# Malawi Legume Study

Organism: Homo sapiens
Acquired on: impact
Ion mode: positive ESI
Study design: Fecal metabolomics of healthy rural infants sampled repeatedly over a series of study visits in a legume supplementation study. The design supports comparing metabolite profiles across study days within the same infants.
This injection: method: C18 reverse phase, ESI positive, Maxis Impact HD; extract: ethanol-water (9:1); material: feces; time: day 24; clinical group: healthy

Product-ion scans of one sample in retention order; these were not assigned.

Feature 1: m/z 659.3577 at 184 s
120.087 10
129.106 17
131.076 7
147.081 9
157.042 7
157.061 8
171.117 8
185.098 8
200.090 8
226.086 7
226.155 30
228.097 11
229.109 7
229.158 75
230.164 7
268.130 8
307.215 6
313.193 11
333.136 14
365.223 8
376.225 6
417.384 6
473.296 7
493.292 7
559.328 6
580.459 6
650.343 7
659.353 100

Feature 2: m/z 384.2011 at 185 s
99.037 9
120.039 13
122.072 9
133.085 9
155.105 9
167.060 12
177.121 14
201.115 9
221.147 10
227.141 9
244.131 10
244.163 11
259.130 12
260.129 100
261.132 17
262.134 10
264.941 13
308.999 10
311.974 11
323.091 10
331.215 10
341.026 10
342.062 10
345.404 11
350.112 10
351.033 10
352.029 9
384.198 34

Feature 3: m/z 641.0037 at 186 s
84.050 12
144.075 14
164.992 10
193.028 12
244.040 11
264.944 11
271.942 10
285.090 12
287.926 10
297.183 10
312.079 10
343.058 11
374.969 10
395.710 12
487.217 10
526.658 12
539.175 14
541.161 10
562.019 22
583.016 16
594.076 13
595.487 10
602.025 70
603.029 11
604.039 20
622.019 18
637.346 11
641.001 100

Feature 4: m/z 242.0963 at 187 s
87.066 4
91.058 3
99.059 4
113.091 4
122.041 6
131.127 5
137.065 24
138.067 6
150.067 4
152.990 5
153.066 5
169.024 5
176.999 4
179.004 17
183.082 6
188.059 3
191.075 5
192.080 7
193.034 6
193.068 5
198.017 4
215.021 4
222.084 12
229.080 7
230.011 4
231.058 3
239.022 3
242.096 100

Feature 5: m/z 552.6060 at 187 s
86.102 12
137.063 6
160.088 5
192.078 5
210.166 5
212.130 6
215.146 4
221.091 4
224.003 4
226.082 4
242.095 100
243.100 4
245.081 5
250.136 6
251.095 4
273.163 5
301.151 5
328.161 6
349.091 5
393.995 5
477.683 5
479.152 5
480.936 6
483.185 11
483.671 5
497.736 6
518.162 5
550.251 5

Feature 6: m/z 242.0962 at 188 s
100.085 5
110.081 5
122.038 9
137.063 33
154.900 3
160.997 6
162.075 9
167.044 6
174.010 5
174.049 10
179.006 7
197.009 9
198.020 5
200.040 4
209.017 4
210.070 4
211.037 12
213.026 6
214.072 4
215.862 6
231.086 5
237.130 5
237.967 5
242.095 100

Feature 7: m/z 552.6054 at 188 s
89.067 8
107.063 9
127.940 7
146.083 8
149.132 8
185.083 7
189.105 9
189.995 7
242.047 9
242.094 100
243.068 8
244.138 10
248.160 7
251.098 17
260.083 9
274.149 10
302.137 10
344.083 8
399.113 8
407.105 8
450.939 9
456.261 8
483.165 10
486.168 10
491.451 11
523.287 8
535.722 9
538.258 8

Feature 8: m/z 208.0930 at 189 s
84.968 2
119.082 1
124.089 1
132.058 2
133.068 9
134.074 1
137.014 1
138.864 1
144.003 1
147.046 1
149.067 6
155.820 2
165.039 37
165.113 1
166.010 1
166.045 7
167.031 5
174.988 1
176.987 2
179.052 1
181.122 2
198.791 1
208.093 100

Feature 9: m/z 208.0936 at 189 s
84.963 1
95.091 1
97.998 1
125.992 3
128.051 1
133.050 1
133.068 4
134.077 1
137.020 1
141.042 1
148.091 1
148.989 1
164.032 2
165.039 28
166.046 6
168.013 1
178.048 1
179.065 1
184.124 1
184.972 1
185.046 1
186.960 1
188.972 1
191.020 1
192.043 1
195.055 1
201.980 2
208.093 100

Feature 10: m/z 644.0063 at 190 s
125.076 5
149.136 5
245.063 5
280.982 4
321.099 5
375.965 4
410.495 5
428.680 6
435.934 4
474.231 4
477.271 5
494.041 6
510.115 6
538.834 5
544.113 4
560.289 5
578.285 6
584.044 5
602.026 11
603.022 6
622.052 4
632.239 6
640.961 5
641.005 18
641.252 5
641.497 5
641.999 5
644.015 100

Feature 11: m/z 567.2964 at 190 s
99.086 9
101.076 7
138.057 7
145.030 7
175.019 7
196.033 7
229.158 8
233.167 7
297.003 7
298.130 7
305.671 7
339.969 7
375.198 7
391.204 7
431.316 9
489.756 9
510.033 7
512.237 10
527.248 8
528.621 7
550.286 7
552.115 11
556.305 10
557.165 8
564.287 19
564.794 38
565.295 10
567.299 100

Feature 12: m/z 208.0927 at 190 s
84.970 1
125.991 1
133.068 5
134.068 1
138.030 1
143.997 2
147.005 1
149.047 1
159.051 1
162.014 1
164.031 2
165.039 21
165.115 1
166.047 6
167.035 1
167.052 1
168.041 1
174.059 1
175.031 1
184.112 1
190.084 1
191.045 3
193.767 1
197.022 1
197.063 1
203.059 1
208.092 100

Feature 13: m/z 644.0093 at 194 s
185.964 4
191.070 2
247.937 5
252.938 2
289.102 3
326.906 3
330.221 3
361.076 2
484.997 2
520.203 2
561.950 2
571.830 2
586.386 3
601.967 3
602.018 17
603.026 3
608.821 3
611.326 5
619.801 4
619.993 3
620.313 8
639.286 3
640.777 3
641.000 16
641.333 3
641.513 9
642.007 5
644.013 100

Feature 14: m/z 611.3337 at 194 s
102.057 8
135.076 5
181.048 6
183.076 6
207.059 7
271.045 6
304.143 8
327.143 6
344.124 6
344.187 6
344.910 6
351.087 6
356.166 6
421.697 6
429.175 7
429.278 7
466.147 6
515.221 6
530.308 7
532.575 6
548.188 7
553.184 6
555.062 6
586.269 7
608.318 14
609.262 6
609.801 9
611.326 100

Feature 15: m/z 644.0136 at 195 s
164.078 4
257.142 4
299.056 3
335.180 4
389.156 5
396.482 3
404.683 3
455.981 6
498.005 5
502.317 3
598.006 5
602.023 13
611.327 8
619.302 6
619.370 4
619.833 4
622.022 5
625.178 3
631.093 3
640.721 3
640.947 4
641.007 31
641.114 6
641.509 13
641.805 5
642.011 8
642.260 4
644.012 100

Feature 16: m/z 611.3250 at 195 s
89.066 18
112.052 7
117.095 5
119.094 7
124.040 7
128.970 9
136.061 7
138.047 8
147.041 6
177.106 5
211.151 9
297.121 6
305.162 9
313.992 6
348.049 5
355.215 8
376.053 6
444.884 6
497.321 8
538.041 6
558.023 6
588.036 6
600.317 10
605.494 8
608.314 48
608.823 19
609.333 22
611.328 100

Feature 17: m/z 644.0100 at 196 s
132.019 4
175.117 4
177.059 3
183.961 4
216.144 3
247.109 3
277.095 3
296.100 3
343.126 3
349.181 3
360.105 3
376.198 3
435.148 3
436.376 3
478.946 3
518.003 3
602.021 42
602.999 4
603.194 3
619.302 4
619.970 4
633.880 3
641.004 47
641.505 5
641.832 5
642.007 6
642.267 4
644.008 100

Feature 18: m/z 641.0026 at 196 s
152.971 10
177.061 12
247.057 13
261.165 10
262.022 13
267.945 16
328.001 11
331.974 13
380.166 13
421.507 11
441.188 11
456.002 17
501.992 11
544.013 12
560.055 10
560.774 10
562.020 31
564.332 11
572.145 12
576.638 16
582.016 13
589.340 10
590.327 10
602.020 46
603.015 12
638.347 15
639.314 16
641.008 100

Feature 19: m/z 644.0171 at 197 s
101.073 5
192.063 7
209.869 6
219.149 5
222.991 6
248.911 6
263.123 6
273.137 6
288.936 6
311.084 6
317.983 6
344.113 5
404.250 5
415.128 6
479.228 8
493.102 6
499.144 6
538.018 8
549.184 5
562.006 8
571.203 5
602.017 34
603.029 7
611.347 6
641.010 53
641.498 7
642.062 6
644.011 100

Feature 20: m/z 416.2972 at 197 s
81.014 9
83.093 14
123.977 8
129.078 15
143.010 10
144.105 10
149.143 13
151.091 9
174.093 9
195.075 8
219.174 11
226.082 11
233.993 11
264.148 10
268.949 10
286.177 12
293.111 10
298.129 11
315.154 12
363.034 9
380.958 14
387.065 10
393.189 13
394.954 8
397.705 9
408.816 8
413.867 9
416.302 100

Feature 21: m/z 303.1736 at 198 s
112.081 4
124.080 20
129.058 5
138.094 10
145.171 4
163.040 8
165.062 3
171.065 4
180.103 100
180.782 7
194.945 7
195.046 5
200.097 6
210.026 6
210.204 6
211.023 4
214.086 5
215.164 6
248.984 7
255.117 6
256.096 4
267.126 4
277.062 5
278.041 7
279.121 6
283.186 5
284.048 7
301.138 7

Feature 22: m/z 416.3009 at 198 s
83.082 9
84.086 8
87.107 8
120.087 16
149.062 7
165.081 13
167.072 12
173.136 9
181.057 15
265.156 8
285.131 8
301.103 21
304.022 13
315.879 10
318.953 8
319.201 9
349.082 8
368.921 8
378.163 9
379.413 9
383.185 9
387.077 9
392.103 9
395.468 9
413.688 10
414.235 16
414.290 17
416.303 100

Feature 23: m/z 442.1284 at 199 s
117.041 7
132.103 6
140.077 6
145.035 9
154.996 5
172.034 4
174.084 4
178.059 7
192.017 8
194.081 5
202.082 4
213.111 5
234.070 35
235.077 5
263.127 6
266.099 100
267.103 14
267.173 9
279.136 5
304.813 5
312.161 5
331.968 5
348.388 5
357.022 5
366.025 4
407.688 7
440.257 5
442.126 63

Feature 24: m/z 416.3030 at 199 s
85.037 18
85.075 11
85.107 11
86.104 25
121.081 9
121.106 13
147.125 11
164.038 13
166.092 10
171.120 10
193.146 11
207.064 10
219.011 9
230.130 11
239.088 9
287.145 9
328.708 13
340.776 12
342.141 12
346.682 10
357.663 12
366.086 18
385.675 11
394.477 11
413.474 14
414.073 10
414.688 9
416.301 100

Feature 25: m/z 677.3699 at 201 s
89.069 38
185.100 17
191.128 22
210.078 18
228.129 19
247.101 20
282.031 23
415.261 19
421.010 17
427.119 18
437.238 16
452.071 19
528.559 19
558.859 18
599.733 17
621.712 18
651.389 16
662.015 17
667.395 18
674.295 39
674.355 67
674.793 16
674.834 30
674.872 31
675.278 27
675.374 37
675.844 30
677.369 100

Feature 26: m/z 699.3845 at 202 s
87.006 43
186.075 60
204.087 100
232.108 44
268.105 49
289.149 49
302.322 41
397.478 41
465.183 43
488.197 40
488.686 40
507.281 41
529.092 43
548.239 40
549.720 50
576.171 43
581.370 50
608.095 56
622.004 53
623.026 50
630.357 41
636.331 43
644.019 90
658.811 44
693.391 46
696.361 88
697.267 40
697.373 46

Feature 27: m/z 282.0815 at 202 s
97.106 8
159.049 22
191.024 12
191.069 10
193.060 6
198.029 8
205.089 7
207.012 24
207.872 8
208.020 67
209.023 8
209.050 9
210.089 7
222.040 7
232.088 7
233.059 9
235.176 9
236.035 6
238.036 7
238.790 6
239.981 6
240.010 9
240.047 100
241.047 29
253.149 9
258.142 7
260.067 6
266.766 10

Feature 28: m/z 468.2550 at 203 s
84.056 7
115.095 11
120.086 15
156.081 33
211.125 15
225.140 14
226.136 8
229.145 8
265.123 10
285.162 72
286.168 14
335.086 8
343.170 20
344.177 90
345.179 24
345.255 8
346.179 11
358.183 9
365.663 7
402.111 7
422.268 10
424.493 13
425.791 8
439.696 9
448.463 9
466.234 57
466.280 20
468.249 100

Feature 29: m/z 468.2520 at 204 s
116.083 8
139.055 9
139.121 10
156.085 20
157.085 8
177.048 10
201.087 11
204.092 8
204.152 14
210.112 8
211.124 21
225.149 13
229.151 19
258.116 11
277.131 16
285.159 33
298.180 10
327.949 9
333.169 10
343.167 17
344.175 100
345.170 28
355.958 9
378.945 10
421.442 10
466.230 26
466.273 11
468.250 83

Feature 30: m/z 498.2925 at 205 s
101.076 25
110.077 16
123.059 15
160.137 15
173.838 11
183.117 20
197.130 21
236.055 12
270.185 12
271.165 31
272.170 11
288.189 22
335.212 12
339.166 100
340.172 23
381.122 11
407.970 13
430.426 12
435.032 10
439.754 14
441.686 11
452.035 11
452.244 11
460.720 12
478.247 17
479.249 16
495.265 14
496.277 13

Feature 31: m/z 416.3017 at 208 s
95.055 7
99.129 7
107.093 11
137.141 8
149.098 7
154.124 7
163.053 7
166.003 10
191.181 14
193.075 10
199.042 8
249.136 9
250.968 8
269.133 7
294.137 58
320.216 8
323.096 8
330.990 7
345.025 7
347.120 7
354.191 8
368.830 8
378.020 7
386.117 8
409.947 8
414.329 8
414.746 11
416.302 100

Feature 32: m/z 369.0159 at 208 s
84.070 48
165.042 51
207.056 46
207.886 40
224.956 40
243.936 38
244.934 62
247.929 91
248.920 45
259.238 42
263.945 40
272.156 55
286.012 55
287.045 40
303.106 45
305.193 38
307.991 45
326.131 58
330.952 40
331.956 72
337.959 45
347.382 42
349.009 100
350.011 60
351.971 83

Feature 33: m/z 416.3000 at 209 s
91.059 9
95.090 10
109.105 8
126.068 15
129.106 9
131.078 9
151.060 8
153.095 8
173.136 11
186.173 13
193.131 12
228.127 9
240.135 8
273.212 9
275.158 9
281.119 9
294.138 67
307.106 10
312.839 11
318.138 9
337.175 9
344.109 9
356.117 9
385.188 8
391.327 10
395.845 11
399.235 12
416.301 100

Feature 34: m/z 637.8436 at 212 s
101.080 7
120.089 6
186.092 8
195.000 5
229.157 100
233.169 5
333.153 5
355.168 10
375.176 5
412.213 5
446.236 6
459.747 6
477.991 5
517.321 6
517.979 5
531.779 6
538.624 7
545.305 9
546.324 4
565.284 6
572.796 5
581.996 5
583.319 26
584.323 5
602.023 11
632.042 5
634.984 5
635.348 5

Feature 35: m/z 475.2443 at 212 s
100.034 10
146.062 10
166.041 11
177.089 11
180.108 20
181.065 9
181.092 11
185.075 11
190.088 13
223.982 12
225.962 10
243.176 10
248.062 9
250.070 13
253.148 35
254.111 11
257.122 12
299.674 14
304.186 10
316.189 12
321.129 11
352.981 10
366.282 10
385.369 14
433.015 10
456.248 10
473.247 13
475.249 100

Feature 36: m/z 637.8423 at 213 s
148.008 11
168.076 13
181.099 12
198.124 24
205.098 12
226.119 21
227.123 13
229.158 100
230.159 24
287.213 19
315.153 16
350.136 10
355.162 12
358.184 13
425.045 10
448.046 12
497.233 14
523.758 15
574.755 13
580.290 12
582.019 12
583.298 13
584.308 12
592.992 13
599.961 11
602.020 56
603.043 14
635.358 11

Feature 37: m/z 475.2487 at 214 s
85.033 18
86.041 10
86.101 11
113.972 9
119.022 8
119.055 9
139.080 9
146.102 8
151.115 16
164.016 7
177.056 8
180.086 9
186.930 9
199.146 9
253.152 13
268.015 9
298.197 8
315.254 13
339.148 9
351.050 10
362.073 9
391.968 9
392.167 9
420.656 9
421.024 9
429.302 8
472.327 8
475.246 100

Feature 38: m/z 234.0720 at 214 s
83.088 1
106.040 1
119.055 1
131.050 1
134.045 1
136.016 1
143.101 1
149.020 1
149.966 1
158.917 1
159.019 1
159.049 6
160.048 2
162.135 1
165.038 1
165.068 1
182.989 1
189.999 1
190.988 1
191.017 35
192.025 16
193.039 3
204.029 1
206.037 1
209.029 1
213.151 1
215.066 1
234.072 100

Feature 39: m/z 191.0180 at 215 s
82.034 6
102.973 6
104.043 5
116.978 6
119.049 5
121.005 4
121.965 4
123.016 7
135.002 6
136.007 8
147.050 10
149.951 7
158.043 4
159.045 25
162.998 5
163.025 19
164.004 4
164.022 7
167.029 7
191.017 100

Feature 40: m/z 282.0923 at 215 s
97.069 4
115.099 4
117.071 5
121.107 3
131.973 4
147.047 3
149.086 5
159.013 4
159.053 4
160.046 8
168.095 4
176.999 3
183.143 5
190.003 3
207.016 23
207.049 6
208.020 58
209.019 7
215.161 3
223.048 5
234.999 5
239.038 11
240.047 100
241.043 14
251.070 5
255.093 4
273.225 3
282.091 23

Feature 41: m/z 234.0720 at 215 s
130.043 1
159.046 11
160.049 1
163.023 1
164.034 1
190.013 1
191.018 30
192.025 15
193.021 2
205.033 1
234.072 100

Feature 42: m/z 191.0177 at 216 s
102.954 2
119.055 6
122.010 1
124.003 4
136.011 1
147.044 3
148.055 1
149.122 3
154.994 3
158.032 2
159.046 24
160.052 2
163.019 4
164.017 2
167.974 2
173.135 2
189.075 2
191.017 100

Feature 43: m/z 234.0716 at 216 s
131.054 1
159.046 8
160.051 1
163.022 2
164.029 1
190.008 1
191.018 22
192.025 12
193.021 1
234.072 100

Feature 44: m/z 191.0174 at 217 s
110.004 1
119.051 4
121.002 1
122.013 4
129.916 2
130.047 1
131.055 2
136.012 8
159.045 20
162.018 2
163.026 6
164.004 1
164.029 1
191.018 100

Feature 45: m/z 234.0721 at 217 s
131.052 1
159.046 8
160.050 1
163.024 1
190.011 1
191.017 22
192.024 14
193.015 1
234.072 100

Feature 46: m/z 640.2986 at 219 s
120.085 8
126.059 6
180.106 6
186.102 6
205.106 5
234.072 8
248.983 8
314.170 6
329.132 10
330.121 6
331.067 6
433.241 6
450.269 6
468.121 6
491.153 6
501.599 7
522.962 6
558.239 7
577.793 6
582.025 6
583.036 11
602.034 17
615.217 7
622.030 9
623.251 5
637.282 6
637.916 6
640.303 100

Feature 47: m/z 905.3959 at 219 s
227.978 4
288.078 10
315.017 4
318.153 4
324.868 4
326.214 4
374.017 3
403.211 4
461.684 5
520.065 3
591.285 3
610.167 3
639.235 4
661.432 3
666.575 4
687.918 4
699.394 4
711.525 7
737.118 3
763.254 4
780.785 4
787.534 4
791.194 4
797.207 4
807.490 3
889.375 4
901.482 4
905.396 100

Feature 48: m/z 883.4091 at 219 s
191.020 8
201.058 7
206.124 5
234.070 60
235.075 8
263.072 7
266.065 11
266.098 100
267.101 9
267.173 6
291.068 8
292.065 6
315.139 8
323.093 74
324.095 17
422.161 6
439.177 25
589.246 7
606.692 5
617.251 19
618.255 12
622.057 5
654.815 6
740.372 7
768.728 5
788.666 4
880.985 4
883.405 24

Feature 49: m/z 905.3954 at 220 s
288.027 3
288.084 5
428.256 2
473.490 3
489.195 6
491.115 3
560.261 2
582.208 2
584.252 3
597.182 2
597.215 5
611.233 5
622.031 4
638.244 2
644.011 4
649.232 2
664.901 3
697.297 2
710.364 3
767.375 4
771.874 3
779.193 3
813.506 2
827.240 2
887.277 2
888.640 2
889.303 2
905.397 100

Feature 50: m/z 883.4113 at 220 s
102.995 12
137.064 20
192.024 11
234.072 91
235.072 11
250.146 19
266.098 100
267.105 15
315.142 17
323.091 93
324.093 20
325.098 11
341.117 11
421.099 11
439.185 43
440.190 15
503.231 12
617.242 30
618.263 16
619.258 12
622.017 11
627.246 11
636.476 15
673.771 11
706.070 13
723.818 11
749.134 12
883.408 56

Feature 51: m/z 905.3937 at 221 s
175.047 9
225.044 13
244.101 12
259.115 12
299.128 10
301.072 10
345.154 14
347.170 8
404.165 9
469.325 10
485.363 8
487.684 8
493.347 8
538.912 8
549.201 9
549.569 12
598.817 8
623.705 9
643.992 8
663.277 8
680.008 10
794.699 13
861.986 9
885.381 11
901.976 10
902.354 9
903.581 10
905.398 100
